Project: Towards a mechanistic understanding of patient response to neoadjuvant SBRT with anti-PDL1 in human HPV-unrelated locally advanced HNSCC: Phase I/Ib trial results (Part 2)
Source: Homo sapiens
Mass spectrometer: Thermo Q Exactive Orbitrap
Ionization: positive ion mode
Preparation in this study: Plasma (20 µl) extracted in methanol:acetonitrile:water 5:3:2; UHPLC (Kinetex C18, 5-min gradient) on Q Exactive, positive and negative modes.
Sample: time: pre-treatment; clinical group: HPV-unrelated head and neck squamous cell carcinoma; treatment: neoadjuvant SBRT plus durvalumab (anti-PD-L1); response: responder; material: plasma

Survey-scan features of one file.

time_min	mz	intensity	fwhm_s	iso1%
2.66	389.973	2.1e3	6	-
2.66	218.919	1.4e3	5	-
2.67	518.323	1.4e4	8	29
2.67	188.978	2.9e3	5	-
2.68	540.305	4.1e3	8	-
2.68	745.557	3.0e3	10	-
2.68	844.526	2.6e3	4	-
2.68	254.247	2.3e3	13	-
2.68	145.040	1.8e3	6	-
2.69	81.045	7.7e4	2	4
2.69	113.071	7.5e4	2	-
2.69	84.044	6.0e3	5	-
2.69	109.076	3.0e3	10	-
2.69	130.522	2.4e3	18	-
2.69	206.894	2.2e3	6	-
2.70	297.240	2.2e3	3	-
2.70	115.087	1.4e3	6	-
2.70	114.017	1.4e3	3	-
2.71	136.087	5.2e3	7	-
2.71	152.081	3.2e3	9	-
2.71	380.255	2.0e3	10	-
2.72	544.339	2.8e4	3	27
2.72	516.305	9.2e3	6	-
2.72	566.321	6.0e3	5	-
2.72	107.070	2.6e3	9	-
2.72	872.537	2.2e3	4	-
2.72	182.962	2.2e3	4	-
2.72	184.069	2.0e3	7	-
2.72	98.984	1.5e3	6	-
2.73	568.339	4.0e4	4	38
2.73	494.323	3.2e4	6	31
2.73	590.321	1.6e4	4	39
2.73	734.569	1.3e4	16	-
2.73	84.057	1.1e4	4	-
2.73	803.539	4.8e3	10	-
2.73	824.555	4.6e3	14	-
2.73	224.988	4.4e3	12	-
2.73	724.545	3.8e3	4	-
2.73	614.483	3.7e3	3	-
2.73	868.541	2.9e3	26	-
2.73	144.934	2.9e3	5	-
2.73	155.154	2.8e3	13	-
2.73	326.378	2.5e3	5	-
2.73	788.669	2.4e3	6	-
2.73	854.566	2.4e3	5	-
2.73	748.526	2.4e3	7	-
2.73	742.536	2.3e3	10	-
2.73	225.986	2.0e3	11	-
2.73	156.042	1.7e3	6	-
2.73	184.018	1.7e3	4	-
2.75	814.625	6.0e3	8	-
2.75	779.539	4.1e3	7	-
2.75	91.504	2.9e3	9	-
2.75	198.017	2.6e3	6	-
2.75	118.050	2.5e3	7	-
2.75	810.656	2.2e3	6	-
2.75	771.575	2.1e3	8	-
2.75	779.603	2.0e3	9	-
2.75	125.000	1.8e3	4	-
2.75	673.526	1.4e3	6	-
2.76	828.551	2.3e4	8	56
2.76	813.683	2.0e4	12	45
2.76	675.543	1.1e4	26	-
2.76	834.597	1.0e4	11	-
2.76	785.579	8.8e3	12	-
2.76	802.535	8.1e3	6	-
2.76	703.572	6.1e3	7	36
2.76	209.013	5.0e3	28	-
2.76	182.022	4.7e3	13	-
2.76	158.986	4.1e3	16	-
2.76	143.981	3.8e3	35	-
2.76	799.668	3.3e3	9	-
2.76	133.033	3.1e3	24	-
2.76	112.519	2.8e3	7	-
2.76	98.961	2.6e3	17	-
2.76	751.546	2.4e3	7	-
2.76	419.747	2.2e3	9	-
2.76	279.159	1.9e3	8	-
2.76	782.568	3.1e5	34	50
2.76	760.584	2.1e5	19	46
2.76	786.600	2.0e5	20	49
2.76	806.568	9.7e4	12	49
2.76	808.582	7.6e4	34	-
2.76	812.615	3.4e4	13	-
2.76	112.018	2.9e4	7	-
2.76	731.605	2.6e4	16	51
2.76	311.305	2.4e4	2	-
2.76	781.557	1.8e4	9	-
2.76	811.667	1.6e4	34	-
2.76	185.983	1.4e4	60	-
2.76	482.405	1.2e4	4	-
2.76	346.009	1.0e4	8	-
2.76	836.615	9.0e3	6	-
2.76	414.300	8.3e3	3	-
2.76	228.007	8.1e3	40	-
2.76	526.431	7.9e3	4	-
2.76	184.073	7.5e3	17	-
2.76	140.904	7.4e3	15	-
2.76	79.990	6.2e3	3	-
2.76	570.457	6.2e3	5	-
2.76	866.540	6.0e3	8	-
2.76	735.572	6.0e3	7	-
2.76	744.589	5.4e3	9	50
2.76	763.595	5.3e3	10	-
2.76	758.625	5.2e3	2	-
2.76	809.084	4.9e3	9	-
2.76	770.604	4.8e3	9	-
2.76	835.665	4.7e3	9	-
2.76	522.355	3.9e3	8	-
2.76	797.588	3.9e3	14	-
2.76	816.551	3.4e3	5	-
2.76	754.591	3.4e3	20	-
2.76	425.287	3.4e3	3	-
2.76	819.068	3.3e3	7	139
2.76	147.076	3.2e3	7	-
2.76	182.018	3.1e3	15	-
2.76	799.543	2.9e3	10	-
2.76	766.535	2.8e3	15	-
2.76	130.050	2.6e3	11	-
2.76	116.143	2.6e3	10	-
2.76	740.521	2.4e3	9	-
2.76	190.902	2.4e3	10	-
2.76	227.015	2.4e3	19	-
2.76	145.024	2.3e3	5	-
2.76	237.020	2.3e3	16	-
2.76	850.555	2.1e3	3	-
2.76	333.334	2.1e3	13	-
2.76	142.967	2.1e3	12	-
2.76	221.870	1.9e3	7	-
2.76	164.998	1.8e3	5	-
2.76	753.558	1.8e3	3	-
2.76	766.568	1.7e3	5	-
2.76	820.619	1.7e3	4	-
2.76	116.070	1.3e3	6	-
2.77	217.979	1.4e4	34	-
2.77	84.057	1.1e4	4	-
2.77	394.352	1.0e4	4	-
2.77	476.274	8.0e3	6	40
2.77	122.924	7.2e3	5	-
2.77	227.010	4.6e3	19	-
2.77	795.607	2.0e3	5	-
2.78	219.976	4.9e3	22	-
2.78	107.070	3.6e3	11	-
2.78	487.360	3.6e3	3	-
2.78	711.541	3.2e3	6	-
2.78	841.528	3.2e3	36	-
2.78	754.537	2.7e3	8	-
2.78	498.256	2.5e3	5	-
2.78	834.653	2.0e3	7	-
2.78	153.044	1.9e3	6	-
2.78	192.967	1.7e3	4	-
2.78	366.373	1.7e3	6	-
2.78	340.394	1.4e3	6	-
2.78	79.029	1.2e3	4	-
2.79	210.128	6.9e3	27	-
2.79	794.566	6.5e3	7	-
2.79	757.621	6.1e3	10	-
2.79	90.507	5.7e3	9	-
2.79	787.664	5.6e3	7	-
2.79	350.326	4.8e3	5	-
2.79	808.075	4.0e3	11	-
2.79	167.999	3.2e3	8	-
2.79	188.978	3.1e3	11	-
2.79	483.408	3.1e3	3	-
2.79	178.949	3.0e3	13	-
2.79	886.510	3.0e3	10	-
2.79	238.004	3.0e3	20	-
2.79	785.084	2.7e3	8	-
2.79	790.572	2.4e3	5	-
2.80	454.292	3.5e4	6	20
2.80	181.014	2.9e4	63	-
2.80	780.553	2.8e4	16	-
2.80	141.983	2.2e4	42	-
2.80	785.652	1.4e4	12	-
2.80	174.957	1.4e4	32	-
2.80	207.017	1.3e4	42	-
2.80	104.107	1.1e4	6	-
2.80	689.558	1.1e4	22	48
2.80	438.378	1.1e4	4	32
2.80	163.133	9.4e3	19	-
2.80	216.981	9.2e3	37	-
2.80	490.290	8.8e3	6	38
2.80	812.670	8.5e3	8	-
2.80	156.991	8.3e3	36	-
2.80	793.558	7.1e3	18	-
2.80	443.334	6.5e3	4	-
2.80	796.620	6.5e3	9	-
2.80	111.522	6.5e3	21	-
2.80	123.941	5.6e3	3	-
2.80	176.953	5.3e3	16	-
2.80	531.407	4.9e3	4	-
2.80	798.540	4.3e3	20	-
2.80	399.308	3.9e3	4	-
2.80	218.978	3.2e3	21	-
2.80	225.196	3.0e3	5	-
2.80	199.015	2.8e3	7	-
2.80	395.356	2.5e3	3	-
2.80	704.521	2.2e3	8	-
2.80	121.023	1.9e3	5	-
2.80	752.556	1.8e3	4	-
2.80	130.086	1.6e3	4	-
2.80	179.064	1.5e3	9	-
2.81	111.020	9.1e4	41	3
2.81	84.064	7.8e4	20	-
2.81	131.533	7.5e4	23	-
2.81	139.988	6.8e4	62	-
2.81	468.308	4.3e4	5	21
2.81	223.988	4.1e4	32	-
2.81	112.018	3.9e4	13	-
2.81	132.531	3.6e4	15	-
2.81	111.519	3.6e4	37	-
2.81	184.985	3.6e4	60	6
2.81	215.983	2.8e4	37	-
2.81	502.290	1.5e4	5	30
2.81	183.010	1.4e4	22	-
2.81	481.311	1.2e4	5	-
2.81	700.572	8.6e3	4	-
2.81	759.636	8.0e3	8	-
2.81	676.546	6.0e3	9	-
2.81	152.047	5.5e3	11	-
2.81	172.975	5.3e3	11	-
2.81	355.281	5.1e3	4	-
2.81	807.633	4.2e3	10	-
2.81	722.554	4.1e3	6	-
2.81	700.527	4.0e3	10	55
2.81	195.993	3.6e3	18	-
2.81	759.571	3.2e3	21	-
2.81	601.485	3.1e3	3	-
2.81	377.326	2.9e3	6	-
2.81	195.123	2.6e3	4	-
2.81	678.506	2.6e3	15	-
2.81	550.628	2.6e3	11	-
2.81	798.595	2.6e3	7	-
2.81	192.138	2.4e3	6	-
2.81	151.097	2.4e3	5	-
2.81	381.986	2.3e3	22	-
2.81	570.354	2.1e3	2	-
2.81	822.634	1.6e3	6	-
2.81	213.142	1.4e3	3	-
2.81	184.112	1.4e3	5	-
2.82	140.082	3.3e4	3	-
2.82	226.012	2.2e4	53	-
2.82	120.025	4.2e3	16	-
2.82	882.493	1.6e3	4	-
2.82	821.586	2.6e3	4	-
2.82	718.538	2.2e3	19	-
2.82	79.021	1.9e3	10	-
2.82	349.007	1.8e3	6	-
2.83	103.955	1.8e5	6	-
2.83	269.226	1.4e5	2	20
2.83	480.308	4.4e4	5	-
2.83	113.017	5.1e3	17	-
2.83	837.618	4.3e3	32	-
2.83	726.542	3.3e3	18	-
2.84	102.066	1.3e4	15	-
2.84	103.050	3.3e3	15	-
2.84	421.763	1.9e3	5	-
2.85	112.519	4.2e3	9	-
2.85	221.994	3.3e3	24	-
2.85	106.951	2.9e3	3	-
2.85	98.079	1.2e3	3	-
2.86	256.263	4.4e3	3	-
2.86	624.280	3.3e3	7	-
2.87	121.023	2.9e3	3	-
2.87	91.006	2.9e3	11	-
2.87	86.060	1.5e3	9	-
2.87	85.067	1.3e3	6	-
2.88	81.045	1.1e5	3	-
2.88	140.082	8.3e4	3	-
2.88	113.071	7.5e4	3	6
2.88	98.071	2.3e4	3	-
2.88	95.060	2.3e4	3	-
2.88	179.093	2.3e4	4	-
2.88	152.082	8.4e3	3	-
2.88	110.071	8.1e3	4	-
2.88	120.055	8.1e3	2	-
2.88	100.039	7.2e3	5	-
2.88	135.066	3.3e3	4	-
2.88	375.214	2.1e3	10	-
2.88	366.373	1.8e3	6	-
2.88	145.127	1.3e3	4	-
2.88	544.339	1.3e5	5	30
2.88	520.339	7.8e4	5	30
2.88	566.321	3.6e4	6	29
2.88	542.321	2.1e4	5	29
2.88	175.954	3.8e3	15	-
2.88	781.617	2.6e3	15	-
2.88	185.007	2.5e3	15	-
2.88	422.264	2.3e3	5	-
2.88	184.018	2.0e3	5	-
2.88	582.295	1.8e3	5	-
2.88	125.084	1.8e3	3	-
2.88	164.136	1.7e3	4	-
2.88	229.199	1.7e3	4	-
2.88	89.115	1.6e3	4	-
2.88	685.437	1.3e3	3	-
2.89	282.279	5.8e3	3	-
2.89	482.360	3.0e3	18	-
2.89	727.575	1.3e3	5	-
2.90	183.020	1.5e3	5	-
2.91	112.896	3.1e3	11	-
2.91	112.021	2.6e3	3	-
2.91	600.280	1.6e3	4	-
2.92	806.060	3.6e3	8	-
2.92	142.991	2.0e3	5	-
2.92	165.925	1.8e3	5	-
2.93	711.540	2.5e3	10	-
2.93	129.066	2.5e3	34	-
2.94	81.045	4.9e4	2	-
2.94	165.991	1.4e3	5	-
2.94	165.983	1.2e3	6	-
2.95	512.334	3.4e3	8	-
2.95	584.473	3.4e3	7	-
2.95	212.201	2.0e3	5	-
2.95	810.656	1.9e3	4	-
2.95	270.315	1.6e3	4	-
2.95	354.336	4.0e3	2	-
2.95	574.264	3.4e3	9	-
2.95	886.509	1.8e3	8	-
2.95	90.091	1.2e3	3	-
2.96	336.326	3.1e3	5	-
2.96	153.044	1.9e3	9	-
2.96	858.597	1.7e3	9	-
2.96	254.190	1.7e3	4	-
2.96	723.511	1.3e3	3	-
2.97	494.323	1.2e5	7	27
2.97	516.305	4.2e4	7	22
2.97	796.076	7.3e3	14	-
2.97	820.579	2.3e3	3	-
2.97	550.628	2.2e3	9	-
2.97	701.530	2.0e3	2	-
2.97	455.296	1.4e3	3	-
2.97	602.487	1.4e3	5	-
2.98	496.420	6.0e3	4	-
2.98	521.419	5.7e3	3	-
2.98	452.394	4.9e3	6	37
2.98	540.447	4.2e3	6	-
2.98	561.412	3.7e3	3	-
2.98	413.323	3.1e3	5	-
2.98	112.021	3.1e3	4	-
2.98	419.747	2.6e3	3	-
2.98	818.565	2.4e3	5	-
2.98	438.298	2.3e3	7	-
2.98	758.625	2.3e3	7	-
2.98	139.087	1.5e3	7	-
2.99	229.199	2.5e3	5	-
2.99	231.251	1.9e3	4	-
2.99	140.107	1.4e3	6	-
3.00	84.057	1.1e4	6	-
3.00	134.071	6.8e3	7	-
3.00	175.098	4.1e3	7	-
3.00	135.066	3.5e3	8	-
3.00	809.084	2.7e3	11	-
3.00	195.123	2.2e3	7	-
3.00	112.896	2.1e3	3	-
3.00	133.063	1.5e3	6	-
3.00	103.955	1.6e5	6	-
3.00	369.297	2.8e3	4	-
3.00	98.984	2.7e3	4	-
3.00	215.125	1.8e3	8	-
3.01	244.190	5.1e3	5	-
3.01	364.342	2.5e3	8	-
3.01	497.423	2.4e3	4	-
3.01	184.133	1.9e3	9	-
3.02	179.093	1.8e4	3	-
3.02	122.071	1.4e4	6	-
3.02	136.087	1.3e4	7	-
3.02	138.066	1.2e4	4	-
3.02	124.050	8.8e3	5	-
3.02	71.060	8.7e3	2	-
3.02	152.082	6.6e3	7	-
3.02	148.087	6.0e3	7	-
3.02	469.388	5.7e3	3	42
3.02	150.103	3.1e3	5	-
3.02	167.093	2.9e3	4	-
3.03	81.045	8.7e4	2	-
3.03	140.082	6.5e4	2	5
3.03	99.055	3.3e4	2	-
3.03	98.071	1.9e4	2	-
3.03	84.057	9.0e3	4	-
3.03	110.071	7.1e3	3	-
3.03	120.056	6.6e3	5	-
3.03	68.050	5.4e3	5	-
3.03	76.039	5.0e3	4	-
3.03	160.074	4.3e3	7	-
3.03	135.079	3.4e3	7	-
3.03	91.505	3.2e3	8	-
3.03	816.551	2.6e3	7	-
3.03	85.076	2.5e3	3	-
3.03	571.358	2.3e3	6	-
3.03	226.035	1.8e3	7	-
3.04	132.102	2.1e3	10	-
3.04	145.032	1.5e3	8	-
3.04	678.506	1.5e3	4	-
3.05	225.196	3.6e3	4	-
3.05	132.055	2.7e3	8	-
3.05	785.084	2.3e3	8	-
3.05	112.021	2.1e3	4	-
3.05	745.557	2.0e3	13	-
3.05	790.620	2.0e3	9	-
